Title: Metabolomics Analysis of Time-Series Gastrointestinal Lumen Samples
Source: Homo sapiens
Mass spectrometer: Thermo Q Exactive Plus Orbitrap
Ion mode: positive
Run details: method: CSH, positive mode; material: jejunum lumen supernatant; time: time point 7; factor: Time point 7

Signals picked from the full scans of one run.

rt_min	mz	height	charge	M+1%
8.55	140.0687	1.2e5	-	-
8.55	239.1496	1.0e5	-	-
8.56	864.7291	2.3e5	1	63
8.56	209.2021	1.2e5	-	-
8.56	859.7242	1.2e5	-	-
8.56	125.1078	5.5e5	-	-
8.56	198.2369	1.0e5	-	-
8.58	366.3744	1.3e5	-	-
8.59	158.0199	1.3e5	-	-
8.59	980.2823	2.1e5	1	66
8.59	178.1345	1.3e5	-	-
8.59	592.8332	9.8e4	-	-
8.60	215.1058	1.3e5	-	-
8.61	360.3251	9.8e4	-	-
8.62	214.0621	1.3e5	-	-
8.62	456.8580	1.1e5	-	-
8.63	214.0645	1.1e5	-	-
8.63	674.6438	9.9e4	-	-
8.64	214.1203	1.1e5	-	-
8.65	173.0791	2.7e5	-	-
8.65	227.2073	1.4e5	-	-
8.65	385.3804	1.4e5	-	-
8.65	602.8621	1.4e5	-	-
8.66	304.2623	1.4e5	-	-
8.66	215.1510	9.9e4	-	-
8.67	214.0309	6.3e5	-	-
8.68	125.9867	1.2e5	-	-
8.70	214.0673	1.5e5	-	-
8.71	214.1164	1.4e5	-	-
8.71	138.0920	1.0e5	-	-
8.71	301.1489	9.6e4	-	-
8.71	817.6136	1.3e5	1	59
8.71	812.6578	1.2e5	-	-
8.72	214.1446	6.0e5	-	-
8.74	186.0450	9.6e4	-	-
8.74	197.1682	1.1e5	-	-
8.75	198.1968	1.4e5	-	-
8.75	829.4210	9.8e4	-	-
8.76	397.3805	1.4e5	-	-
8.76	178.1235	9.7e4	-	-
